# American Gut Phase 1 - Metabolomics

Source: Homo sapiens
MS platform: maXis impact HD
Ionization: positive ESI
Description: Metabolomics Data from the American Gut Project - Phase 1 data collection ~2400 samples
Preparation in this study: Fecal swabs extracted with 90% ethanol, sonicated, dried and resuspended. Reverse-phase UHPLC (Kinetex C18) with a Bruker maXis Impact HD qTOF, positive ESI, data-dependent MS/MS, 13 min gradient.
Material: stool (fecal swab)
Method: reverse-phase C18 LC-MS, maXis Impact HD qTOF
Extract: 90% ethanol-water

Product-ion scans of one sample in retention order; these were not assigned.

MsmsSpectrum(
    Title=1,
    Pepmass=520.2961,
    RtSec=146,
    peak_list=[(86.0919,6),(89.0596,17),(133.0848,35),(173.0942,5),(177.0511,5),(177.1122,14),(215.1348,5),(371.1775,5),(371.2269,100),(372.2309,20),(373.2381,6),(437.2379,67),(438.2440,12),(439.2440,4),(505.2438,7),(518.2339,14),(518.2861,5),(520.2980,60)]
)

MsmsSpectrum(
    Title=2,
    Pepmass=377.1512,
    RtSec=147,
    peak_list=[(99.0422,3),(145.0764,3),(170.0756,2),(172.0851,18),(173.0899,3),(198.0641,10),(200.0817,4),(205.0910,7),(213.0968,2),(214.0896,2),(216.0766,7),(243.0869,100),(244.0894,12),(341.1244,2),(359.1346,7)]
)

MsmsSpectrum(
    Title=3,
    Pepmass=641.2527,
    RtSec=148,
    peak_list=[(89.0581,16),(133.0847,23),(156.0102,12),(177.1102,8),(221.1368,2),(271.0316,14),(272.0328,2),(327.2002,2),(371.2267,100),(372.2312,16),(373.2328,3)]
)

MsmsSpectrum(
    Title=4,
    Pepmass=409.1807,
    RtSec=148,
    peak_list=[(103.1246,2),(215.1345,1),(233.0634,3),(233.0866,2),(251.0824,3),(277.0976,2),(286.1661,1),(305.1669,1),(323.1935,4),(324.1973,3),(349.1790,6),(350.1864,1),(371.2080,3),(389.2240,1),(407.1187,1),(407.1429,2),(407.1880,47),(409.1816,100)]
)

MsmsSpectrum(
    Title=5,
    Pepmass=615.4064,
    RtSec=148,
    peak_list=[(86.0962,15),(89.0601,4),(132.1000,4),(133.0868,4),(185.0939,3),(205.0884,3),(245.1857,100),(246.1890,12),(247.1938,4),(271.0293,3),(316.1853,2),(371.2281,48),(372.2289,9),(373.2294,2),(434.1628,2),(443.2600,4),(613.2326,2),(615.4084,12)]
)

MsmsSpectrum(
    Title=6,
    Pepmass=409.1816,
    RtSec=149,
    peak_list=[(349.1822,13),(407.1884,100),(409.1838,18)]
)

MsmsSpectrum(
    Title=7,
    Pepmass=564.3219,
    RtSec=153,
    peak_list=[(89.0590,39),(133.0837,44),(134.0872,5),(177.0540,4),(177.1105,15),(221.1365,5),(247.1152,5),(327.2023,5),(415.2527,100),(416.2584,22),(417.2589,8),(481.2601,38),(482.2696,13),(483.2675,7),(549.2626,6),(561.2736,4),(562.2518,4),(564.3218,99)]
)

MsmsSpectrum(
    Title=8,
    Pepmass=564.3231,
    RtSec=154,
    peak_list=[(89.0589,23),(133.0846,32),(177.1098,21),(247.1074,8),(295.0627,7),(303.1204,7),(363.0847,7),(391.0778,14),(415.2538,100),(416.2546,14),(481.2627,9),(493.1186,11),(547.1435,14),(549.2609,9),(562.2048,9),(562.2702,6),(562.2908,7),(564.3234,84)]
)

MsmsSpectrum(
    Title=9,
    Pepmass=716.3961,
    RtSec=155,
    peak_list=[(114.0523,3),(116.0698,5),(130.0642,3),(132.0784,6),(133.0883,3),(143.1157,3),(159.0905,23),(160.0952,4),(170.0586,5),(277.0939,5),(285.1222,51),(286.1261,6),(302.1493,100),(303.1526,16),(415.2521,8),(416.2625,3),(453.1997,12),(716.3959,8)]
)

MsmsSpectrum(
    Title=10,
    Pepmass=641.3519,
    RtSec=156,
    peak_list=[(205.0905,3),(227.1031,100),(228.1060,5),(251.0806,2),(434.2271,11),(434.7291,3)]
)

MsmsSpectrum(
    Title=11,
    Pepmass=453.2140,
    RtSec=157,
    peak_list=[(393.2092,11),(451.2152,100),(453.2141,7)]
)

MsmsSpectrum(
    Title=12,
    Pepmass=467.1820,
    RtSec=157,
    peak_list=[(120.0789,2),(207.0540,3),(219.1303,3),(233.0698,3),(251.0768,5),(277.0965,4),(311.1629,2),(344.1945,3),(349.1862,3),(365.1522,4),(379.0827,2),(407.1881,23),(408.1890,4),(409.1867,2),(465.1423,3),(465.1950,100),(467.1824,70)]
)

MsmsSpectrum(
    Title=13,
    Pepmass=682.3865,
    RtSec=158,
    peak_list=[(87.0427,4),(89.0588,45),(120.0769,3),(133.0844,53),(177.1105,22),(209.0898,3),(221.1390,6),(239.1458,2),(265.1346,2),(459.2820,3),(503.3079,72),(504.3087,21),(505.3103,3),(525.2889,15),(569.3227,3),(662.3500,3),(679.3401,3),(682.3877,100)]
)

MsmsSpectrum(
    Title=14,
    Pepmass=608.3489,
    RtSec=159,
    peak_list=[(89.0583,37),(133.0839,28),(173.1274,7),(177.1114,23),(219.1150,3),(241.0799,3),(265.1659,4),(268.1056,3),(277.1270,3),(459.2802,61),(460.2840,18),(481.2603,5),(525.2885,12),(526.2897,3),(589.2136,3),(593.3026,9),(606.3012,5),(608.3514,100)]
)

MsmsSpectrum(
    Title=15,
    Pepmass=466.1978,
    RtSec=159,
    peak_list=[(86.0952,6),(87.0455,3),(120.0777,4),(177.0600,4),(187.1432,3),(221.1304,4),(285.0909,3),(317.0463,3),(344.1945,3),(349.1814,22),(407.1888,98),(408.1934,13),(409.1937,5),(463.2878,4),(464.2467,5),(466.1974,100)]
)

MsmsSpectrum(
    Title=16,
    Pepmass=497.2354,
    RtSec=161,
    peak_list=[(120.0797,2),(155.1169,1),(161.0573,1),(183.0836,1),(187.1475,1),(207.0566,1),(226.0787,1),(233.0767,2),(240.1349,1),(249.1173,4),(251.1017,1),(271.3352,1),(274.1451,1),(348.1598,1),(366.2150,1),(453.1918,2),(495.2261,2),(497.2353,100)]
)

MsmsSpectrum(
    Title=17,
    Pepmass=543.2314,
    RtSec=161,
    peak_list=[(89.0598,5),(133.0841,5),(163.0275,4),(177.1075,4),(189.0466,9),(200.1349,4),(203.0991,10),(207.0491,8),(233.0674,10),(249.1162,5),(251.0820,11),(277.0975,11),(453.1956,6),(497.2267,100),(498.2299,19),(499.2328,8),(541.2189,3),(541.2798,7)]
)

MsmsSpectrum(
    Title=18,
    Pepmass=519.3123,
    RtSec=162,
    peak_list=[(87.0428,3),(89.0583,31),(133.0849,29),(177.1103,14),(221.1381,5),(265.1645,5),(309.1942,2),(327.1986,2),(415.2516,3),(459.2805,100),(460.2820,24),(461.2800,3)]
)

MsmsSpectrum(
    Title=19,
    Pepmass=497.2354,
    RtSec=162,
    peak_list=[(437.2363,14),(438.2377,3),(495.2419,100),(497.2354,40)]
)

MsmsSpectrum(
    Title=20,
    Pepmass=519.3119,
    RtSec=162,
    peak_list=[(89.0583,25),(133.0849,22),(177.1114,12),(180.0999,3),(194.1168,3),(221.1363,10),(265.1707,3),(309.1956,3),(327.1998,3),(375.2192,2),(397.2357,3),(415.2569,4),(459.2803,100),(460.2824,19),(461.2820,5),(486.2288,4),(501.1973,3),(517.2164,6)]
)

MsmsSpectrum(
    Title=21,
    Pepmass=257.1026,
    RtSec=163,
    peak_list=[(126.0498,20),(134.9719,15),(138.0313,23),(147.0356,38),(152.0586,15),(160.9845,12),(161.0654,43),(168.0539,17),(177.0578,14),(179.0008,12),(181.0621,17),(182.0574,21),(183.0729,19),(197.1362,12),(205.0925,21),(227.1038,15),(249.0420,28),(257.1026,100)]
)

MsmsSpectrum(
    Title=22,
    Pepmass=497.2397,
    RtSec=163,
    peak_list=[(437.2357,13),(438.2378,2),(495.2410,100),(497.2397,9)]
)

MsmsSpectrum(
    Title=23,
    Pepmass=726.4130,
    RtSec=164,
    peak_list=[(89.0588,30),(133.0842,59),(134.0887,4),(175.0977,3),(177.1114,28),(204.0865,4),(221.1403,6),(265.1654,4),(338.0804,3),(503.3114,5),(547.3344,43),(548.3356,17),(569.3107,8),(613.3497,3),(629.3271,3),(707.3183,3),(723.2778,2),(726.4136,100)]
)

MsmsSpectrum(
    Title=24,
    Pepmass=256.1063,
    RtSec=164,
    peak_list=[(139.0517,14),(146.0399,13),(155.0462,14),(159.0490,9),(161.0645,18),(174.0711,15),(181.0640,9),(182.0584,13),(183.0789,11),(189.0427,8),(196.0940,8),(204.0715,10),(205.0885,19),(227.1037,11),(234.0907,9),(239.1499,11),(251.0784,11),(256.1072,100)]
)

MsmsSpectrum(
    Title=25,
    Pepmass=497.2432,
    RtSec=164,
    peak_list=[(437.2358,13),(438.2386,2),(495.2416,100),(497.2428,6)]
)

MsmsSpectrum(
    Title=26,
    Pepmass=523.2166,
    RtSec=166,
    peak_list=[(87.0426,4),(89.0584,60),(90.0619,3),(131.0690,3),(133.0848,60),(134.0885,5),(177.1110,30),(178.1149,3),(221.1373,9),(265.1628,5),(271.1300,3),(309.1898,4),(459.2800,3),(503.3062,100),(504.3097,41),(505.3116,7),(520.3329,84),(521.3358,38)]
)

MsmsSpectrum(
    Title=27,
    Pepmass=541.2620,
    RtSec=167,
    peak_list=[(86.0957,1),(116.0717,1),(166.0860,1),(177.0530,2),(182.0766,1),(216.1615,1),(230.1650,1),(271.1285,3),(272.1673,1),(295.7223,1),(319.1283,1),(391.1031,1),(401.0575,1),(449.6761,1),(504.3093,1),(538.2515,1),(539.2630,2),(541.2616,100)]
)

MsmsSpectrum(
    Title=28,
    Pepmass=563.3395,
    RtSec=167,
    peak_list=[(87.0397,3),(89.0591,26),(133.0842,30),(134.0849,2),(175.0945,2),(177.1116,14),(221.1379,6),(265.1665,4),(503.3069,100),(504.3087,28),(505.3115,6)]
)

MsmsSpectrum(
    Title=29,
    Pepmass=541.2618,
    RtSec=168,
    peak_list=[(271.1309,3),(481.2624,9),(482.2658,2),(539.2680,68),(541.2618,100)]
)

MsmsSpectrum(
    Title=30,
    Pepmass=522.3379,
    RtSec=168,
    peak_list=[(87.0424,4),(89.0584,54),(131.0687,3),(133.0847,55),(134.0884,4),(177.1109,24),(221.1373,8),(265.1637,5),(271.1306,4),(309.1896,3),(353.2172,2),(415.2531,3),(459.2804,3),(503.3061,100),(504.3096,23),(505.3109,5),(520.3325,94),(522.3373,5)]
)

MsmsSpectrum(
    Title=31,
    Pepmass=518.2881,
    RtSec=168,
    peak_list=[(87.0425,4),(89.0584,40),(103.0375,5),(131.0689,2),(133.0847,46),(134.0878,2),(177.1113,21),(221.1372,6),(265.1628,4),(309.1895,3),(353.2166,2),(459.2808,3),(503.3062,100),(504.3095,16)]
)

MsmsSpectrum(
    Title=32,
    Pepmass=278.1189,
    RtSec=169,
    peak_list=[(146.0399,8),(147.0372,5),(159.0488,6),(160.0502,8),(161.0624,12),(168.0540,11),(177.0425,5),(183.0774,26),(196.0833,5),(203.0680,6),(205.0167,9),(205.0875,8),(207.0567,16),(227.1029,12),(233.0646,6),(240.1161,5),(248.0980,5),(278.1200,100)]
)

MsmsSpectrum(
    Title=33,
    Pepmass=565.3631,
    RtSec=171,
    peak_list=[(87.0427,4),(89.0585,45),(133.0849,49),(134.0879,3),(177.1113,22),(178.1152,2),(221.1365,5),(265.1642,4),(309.1896,3),(353.2159,2),(503.3067,2),(547.3329,100),(548.3358,27),(549.3379,5),(565.3634,42)]
)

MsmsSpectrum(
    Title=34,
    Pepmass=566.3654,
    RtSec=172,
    peak_list=[(87.0425,3),(89.0583,37),(133.0846,39),(134.0881,3),(177.1108,17),(221.1368,5),(265.1635,3),(293.1431,4),(309.1897,3),(353.2155,2),(503.3050,2),(547.3322,72),(548.3357,19),(549.3383,4),(564.3589,100),(566.3644,6)]
)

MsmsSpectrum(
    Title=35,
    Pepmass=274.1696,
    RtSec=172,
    peak_list=[(80.0535,23),(87.0424,4),(88.0407,2),(89.0583,100),(90.0621,2),(102.0666,26),(111.0717,13),(124.0807,23),(131.0679,3),(133.0849,82),(134.0869,9),(146.0945,14),(155.0979,22),(168.1095,7),(177.1099,40),(178.1185,5),(221.1327,9),(265.1661,2)]
)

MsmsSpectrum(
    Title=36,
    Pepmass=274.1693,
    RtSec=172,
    peak_list=[(80.0530,24),(87.0419,4),(89.0586,90),(102.0665,25),(107.0673,3),(111.0720,7),(124.0800,23),(133.0846,100),(134.0887,6),(142.0869,3),(146.0927,11),(155.0992,12),(164.0999,4),(168.1078,3),(177.1111,32),(178.1126,3),(221.1380,5)]
)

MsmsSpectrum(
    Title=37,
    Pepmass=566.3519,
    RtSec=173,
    peak_list=[(87.0426,4),(89.0584,42),(131.0691,2),(133.0847,45),(134.0883,3),(177.1113,19),(221.1368,5),(265.1639,4),(293.1428,4),(309.1905,3),(353.2146,2),(503.3062,2),(547.3324,72),(548.3361,18),(549.3385,4),(564.3589,100)]
)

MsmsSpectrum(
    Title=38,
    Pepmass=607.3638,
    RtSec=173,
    peak_list=[(85.0274,3),(87.0426,3),(89.0581,25),(133.0844,24),(147.0670,3),(177.1122,15),(197.1288,3),(221.1378,3),(277.0977,3),(285.1881,14),(293.1429,30),(294.1439,7),(431.2408,3),(547.3322,100),(548.3367,33),(549.3409,5),(587.3433,3),(605.2822,3)]
)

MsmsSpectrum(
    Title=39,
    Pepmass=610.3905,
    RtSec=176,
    peak_list=[(87.0427,3),(89.0583,33),(133.0846,34),(134.0880,2),(177.1108,14),(221.1367,5),(265.1644,3),(309.1907,3),(591.3585,53),(592.3614,15),(593.3642,3),(608.3855,100),(610.3904,9)]
)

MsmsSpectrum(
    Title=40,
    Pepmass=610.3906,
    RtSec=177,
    peak_list=[(87.0429,3),(89.0584,30),(133.0847,32),(134.0877,2),(177.1110,14),(221.1379,4),(265.1636,3),(309.1900,2),(315.1560,3),(591.3589,54),(592.3618,16),(593.3644,3),(608.3856,100),(610.3902,7)]
)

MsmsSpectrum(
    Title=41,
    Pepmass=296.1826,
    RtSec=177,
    peak_list=[(80.0533,24),(87.0426,3),(89.0584,100),(90.0616,4),(102.0667,19),(107.0699,4),(111.0716,4),(124.0799,20),(133.0847,86),(134.0881,5),(142.0902,4),(146.0927,12),(155.0988,17),(168.1084,2),(177.1111,36),(178.1133,4),(199.1247,5),(221.1361,6)]
)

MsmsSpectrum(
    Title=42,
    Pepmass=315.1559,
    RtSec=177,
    peak_list=[(89.0583,3),(145.0174,2),(161.0634,2),(163.0279,3),(174.0738,2),(183.0766,2),(189.0419,3),(196.0855,2),(207.0526,5),(218.0983,3),(233.0685,6),(240.1125,3),(249.1168,2),(251.0789,6),(271.1288,3),(277.0942,5),(293.1434,10),(315.1566,100)]
)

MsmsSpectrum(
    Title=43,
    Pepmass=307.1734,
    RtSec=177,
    peak_list=[(89.0581,100),(90.0620,8),(104.0511,7),(133.0843,81),(134.0888,8),(135.0930,8),(144.0757,41),(164.0683,7),(166.0897,50),(177.1097,28),(188.1006,13),(191.0764,13),(193.0609,8),(221.1382,12),(263.1050,8),(278.0566,9),(283.1723,8),(293.0808,8)]
)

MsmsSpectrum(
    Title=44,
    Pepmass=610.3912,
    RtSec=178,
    peak_list=[(87.0426,3),(89.0585,29),(133.0848,32),(134.0882,2),(177.1109,13),(221.1371,4),(265.1633,2),(309.1897,2),(591.3591,52),(592.3618,15),(593.3646,3),(608.3859,100),(610.3908,7)]
)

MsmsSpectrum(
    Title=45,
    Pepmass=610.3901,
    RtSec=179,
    peak_list=[(87.0427,3),(89.0585,26),(133.0848,27),(177.1109,11),(221.1372,3),(591.3583,43),(592.3620,11),(593.3648,2),(608.3854,100),(610.3917,6)]
)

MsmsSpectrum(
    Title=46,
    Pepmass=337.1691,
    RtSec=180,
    peak_list=[(89.0584,14),(133.0846,9),(144.0763,5),(145.0162,3),(166.0906,6),(177.1123,5),(188.1025,3),(189.0421,4),(207.0531,7),(218.0974,3),(233.0692,6),(251.0804,6),(277.0950,4),(293.1427,3),(315.1560,11),(315.6597,3),(329.1865,3),(337.1696,100)]
)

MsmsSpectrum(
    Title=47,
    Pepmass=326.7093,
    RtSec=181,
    peak_list=[(80.0537,7),(87.0441,4),(89.0580,100),(102.0664,10),(124.0787,8),(133.0847,83),(144.0759,8),(146.0923,10),(155.0977,20),(164.0678,5),(166.0910,9),(175.0942,5),(177.1110,48),(182.0801,7),(199.1257,7),(221.1408,12),(265.1644,5),(318.1960,9)]
)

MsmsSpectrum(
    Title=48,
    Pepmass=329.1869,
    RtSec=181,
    peak_list=[(80.0540,7),(89.0582,100),(90.0631,8),(102.0670,6),(124.0806,6),(131.0674,6),(133.0852,75),(134.0884,5),(144.0756,55),(155.0940,5),(166.0895,41),(175.0916,5),(177.1118,29),(188.1033,21),(210.1146,12),(221.1360,6),(283.1735,7),(318.6953,5)]
)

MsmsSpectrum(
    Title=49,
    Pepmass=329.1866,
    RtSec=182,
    peak_list=[(89.0585,100),(90.0623,4),(124.0796,6),(131.0665,3),(133.0855,40),(134.0898,6),(144.0776,36),(155.0994,5),(166.0882,28),(175.0947,3),(177.1099,24),(186.1097,4),(188.1008,15),(210.1154,4),(221.1366,9),(313.1250,3),(318.1920,3),(329.1860,8)]
)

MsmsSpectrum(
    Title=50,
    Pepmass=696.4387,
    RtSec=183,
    peak_list=[(87.0432,3),(89.0586,24),(90.0613,1),(107.0698,1),(131.0690,2),(133.0849,27),(134.0880,2),(175.0943,1),(177.1114,10),(178.1150,1),(221.1373,2),(265.1646,1),(309.1937,1),(397.2431,1),(679.4109,22),(680.4146,7),(681.4155,1),(696.4392,100)]
)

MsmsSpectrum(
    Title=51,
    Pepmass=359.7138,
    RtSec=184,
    peak_list=[(89.0584,100),(133.0849,77),(144.0761,32),(166.0897,43),(177.1110,31),(188.1035,41),(207.0545,14),(210.1148,21),(221.1383,14),(232.1292,16),(233.0689,13),(251.0797,17),(254.1416,10),(277.0957,14),(337.1715,20),(340.7105,14),(351.2001,45),(351.7022,11)]
)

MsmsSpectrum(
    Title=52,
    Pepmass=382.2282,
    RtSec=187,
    peak_list=[(80.0537,5),(89.0584,100),(133.0848,71),(144.0768,31),(166.0900,36),(177.1118,26),(188.1028,31),(207.0535,7),(210.1171,24),(221.1366,8),(232.1287,12),(251.0789,7),(254.1420,7),(359.1829,9),(362.7270,10),(363.2253,7),(373.2142,31),(373.7157,20)]
)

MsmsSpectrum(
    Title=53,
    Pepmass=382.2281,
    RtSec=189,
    peak_list=[(89.0587,100),(133.0845,61),(134.0881,12),(144.0766,34),(166.0893,55),(177.1102,29),(188.1021,44),(189.0443,6),(210.1162,23),(218.0979,6),(221.1375,16),(232.1315,14),(254.1425,11),(277.0955,10),(362.7230,14),(363.2267,14),(373.2141,44),(373.7173,17)]
)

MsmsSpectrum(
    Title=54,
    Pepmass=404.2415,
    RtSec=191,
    peak_list=[(89.0587,100),(90.0625,7),(131.0681,6),(133.0845,62),(134.0872,8),(144.0757,23),(166.0888,29),(177.1114,30),(188.1024,37),(210.1149,21),(221.1377,13),(232.1291,20),(254.1431,11),(277.0975,6),(384.7380,17),(385.2410,7),(395.2276,52),(395.7319,21)]
)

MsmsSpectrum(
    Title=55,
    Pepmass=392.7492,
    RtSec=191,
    peak_list=[(80.0533,12),(87.0421,9),(89.0582,100),(102.0668,13),(111.0720,4),(124.0802,11),(133.0848,90),(134.0875,5),(144.0760,4),(146.0929,5),(155.0978,20),(166.0894,4),(177.1117,58),(199.1244,23),(221.1376,28),(243.1509,10),(265.1633,8),(384.2373,18)]
)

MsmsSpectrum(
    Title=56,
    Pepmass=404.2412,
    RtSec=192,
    peak_list=[(89.0585,100),(90.0617,9),(133.0848,83),(134.0889,9),(144.0768,36),(155.0976,8),(166.0889,47),(177.1114,43),(188.1026,45),(210.1159,32),(221.1378,13),(232.1297,24),(254.1430,19),(276.1555,8),(384.7379,31),(385.2361,9),(395.2270,53),(395.7316,24)]
)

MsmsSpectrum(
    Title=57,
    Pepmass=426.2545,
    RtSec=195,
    peak_list=[(87.0419,9),(89.0584,100),(133.0851,88),(134.0891,8),(144.0756,23),(155.0983,7),(166.0894,35),(177.1115,43),(188.1029,40),(210.1152,23),(221.1385,19),(232.1286,28),(254.1407,13),(276.1548,7),(406.7513,19),(415.2613,13),(417.2417,47),(417.7433,30)]
)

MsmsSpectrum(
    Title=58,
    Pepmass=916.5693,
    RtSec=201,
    peak_list=[(87.0419,2),(89.0576,17),(123.0800,6),(131.0697,2),(133.0845,44),(134.0862,4),(143.0840,2),(177.1118,11),(178.1114,2),(219.1357,3),(221.1337,4),(269.1900,2),(677.9998,2),(899.5485,6),(900.5517,2),(914.4244,2),(914.5117,2),(916.5715,100)]
)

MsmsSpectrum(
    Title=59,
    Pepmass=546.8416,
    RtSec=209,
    peak_list=[(87.0422,10),(89.0582,87),(102.0661,7),(124.0784,7),(131.0674,8),(133.0848,100),(134.0883,7),(144.0779,7),(155.0987,13),(177.1108,58),(188.0993,9),(199.1250,11),(221.1384,35),(243.1511,18),(265.1630,17),(538.3272,8),(545.2891,9),(546.8407,15)]
)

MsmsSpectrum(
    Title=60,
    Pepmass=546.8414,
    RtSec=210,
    peak_list=[(80.0546,9),(87.0420,11),(89.0583,96),(102.0677,7),(103.0393,6),(131.0709,9),(133.0840,100),(155.0975,8),(166.0901,11),(177.0528,9),(177.1112,74),(199.1260,23),(221.1375,30),(243.1491,14),(265.1612,9),(309.1933,7),(545.2832,7),(546.8378,7)]
)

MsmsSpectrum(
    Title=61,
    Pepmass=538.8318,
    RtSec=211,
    peak_list=[(80.0549,10),(87.0420,19),(89.0586,100),(102.0670,12),(124.0811,18),(131.0659,9),(133.0843,98),(134.0904,11),(146.0942,10),(155.0990,31),(175.0972,9),(177.1125,55),(178.1182,9),(221.1384,31),(239.1478,9),(243.1533,17),(265.1657,10),(537.2306,10)]
)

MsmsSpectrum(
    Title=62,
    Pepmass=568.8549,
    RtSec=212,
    peak_list=[(80.0545,9),(87.0414,10),(89.0585,100),(102.0657,12),(131.0691,7),(133.0845,96),(134.0871,11),(175.0947,7),(177.1113,64),(199.1247,20),(221.1375,31),(230.1507,6),(243.1510,24),(265.1654,11),(295.6924,6),(309.1926,7),(560.3371,11),(568.8583,17)]
)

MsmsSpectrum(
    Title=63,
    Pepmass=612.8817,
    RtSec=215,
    peak_list=[(87.0420,13),(89.0584,95),(133.0847,100),(134.0893,8),(144.0760,8),(155.0974,7),(177.1114,49),(199.1263,12),(221.1359,29),(243.1524,14),(254.1402,8),(265.1646,14),(287.1838,8),(295.6912,9),(604.3728,10),(609.8484,8),(611.3304,16),(612.8802,20)]
)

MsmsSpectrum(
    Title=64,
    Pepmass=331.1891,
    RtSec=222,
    peak_list=[(95.0837,12),(119.0826,10),(121.0628,5),(133.1018,5),(137.0565,5),(143.0816,5),(145.0987,5),(147.0450,25),(151.0767,7),(157.0990,6),(201.0935,5),(207.1152,5),(277.1520,5),(295.1711,5),(313.1799,6),(314.1742,5),(322.1869,4),(331.1897,100)]
)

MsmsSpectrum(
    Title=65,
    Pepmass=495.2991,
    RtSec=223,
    peak_list=[(89.0577,9),(133.0850,10),(144.0741,2),(155.0993,2),(177.1113,6),(221.1369,3),(232.1280,2),(396.3259,54),(397.3284,13),(398.3302,4),(414.3361,100),(415.3385,24),(416.3461,3),(495.2962,17)]
)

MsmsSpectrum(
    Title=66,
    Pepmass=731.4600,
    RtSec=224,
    peak_list=[(89.0586,80),(124.0804,14),(133.0852,73),(134.0871,16),(144.0757,12),(155.0979,13),(163.0582,13),(177.1095,43),(178.1174,11),(221.1384,13),(232.1248,13),(252.1623,12),(265.1635,13),(722.9612,23),(723.4474,43),(723.9559,24),(725.4272,21),(731.4628,100)]
)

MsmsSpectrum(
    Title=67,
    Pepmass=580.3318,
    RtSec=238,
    peak_list=[(89.0581,9),(105.0326,3),(133.0854,7),(149.0584,100),(150.0608,7),(151.0645,3),(177.1110,5),(307.2430,2),(353.2432,6),(354.2478,4),(371.2555,3),(407.2842,4),(563.3055,20),(564.3088,3),(577.3483,2),(578.3376,2),(580.3337,52)]
)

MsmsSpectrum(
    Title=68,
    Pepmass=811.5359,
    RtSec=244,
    peak_list=[(147.0797,20),(171.0795,7),(173.0960,13),(187.1122,7),(207.1372,11),(325.2529,6),(349.2169,9),(353.2467,7),(355.2634,7),(367.2269,100),(368.2283,27),(369.2362,6),(371.2569,15),(385.2358,5),(389.2708,15),(403.2473,48),(404.2551,10),(407.2792,25)]
)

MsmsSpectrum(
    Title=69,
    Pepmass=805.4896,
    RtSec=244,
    peak_list=[(147.0797,17),(147.1152,4),(171.0789,5),(173.0955,14),(181.1228,6),(185.0947,5),(187.1122,9),(189.1281,4),(207.1379,11),(211.1103,5),(225.1284,7),(349.2162,13),(367.2268,100),(368.2284,18),(385.2376,6),(401.2375,4),(403.2469,34),(404.2489,7)]
)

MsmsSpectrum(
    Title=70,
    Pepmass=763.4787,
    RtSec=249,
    peak_list=[(147.0799,40),(161.0953,15),(171.0793,17),(173.0951,100),(174.0980,13),(187.1108,7),(265.1587,9),(267.1737,49),(268.1772,9),(295.2054,22),(323.2001,37),(324.2047,9),(341.2106,77),(342.2142,22),(357.2045,9),(359.2212,78),(360.2273,18),(405.2643,15)]
)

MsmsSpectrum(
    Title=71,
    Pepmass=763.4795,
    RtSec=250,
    peak_list=[(147.0800,45),(161.0955,14),(171.0786,16),(173.0953,100),(174.0984,14),(187.1107,10),(265.1584,11),(267.1730,50),(295.2061,22),(323.2002,48),(324.2043,14),(339.1954,17),(341.2110,85),(342.2146,21),(357.2060,24),(359.2209,78),(360.2257,20),(405.2645,17)]
)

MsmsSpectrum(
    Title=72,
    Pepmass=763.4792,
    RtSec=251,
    peak_list=[(121.0637,9),(147.0796,47),(171.0795,24),(173.0951,83),(174.0995,12),(265.1570,11),(267.1735,57),(295.2055,22),(321.1839,10),(323.2005,37),(324.2043,13),(339.1949,22),(341.2103,85),(342.2132,21),(357.2046,28),(359.2209,100),(360.2263,28),(405.2619,16)]
)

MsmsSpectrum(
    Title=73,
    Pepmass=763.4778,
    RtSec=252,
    peak_list=[(121.0636,10),(147.0795,24),(173.0949,37),(187.1100,7),(207.1374,9),(267.1720,32),(268.1765,9),(295.2050,20),(297.1227,6),(323.1997,24),(339.1962,6),(341.2085,39),(342.2131,10),(357.2067,8),(359.2207,100),(360.2248,22),(405.2650,13),(760.2906,11)]
)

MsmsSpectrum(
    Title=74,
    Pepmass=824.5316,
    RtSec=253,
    peak_list=[(147.0798,7),(173.0964,14),(227.1418,8),(267.1744,13),(295.2046,12),(323.1973,9),(337.2507,22),(338.2593,12),(341.2083,8),(359.2199,18),(412.2850,100),(413.2861,26),(430.2940,44),(431.2962,9),(448.3053,23),(449.3121,11),(466.3152,87),(467.3220,23)]
)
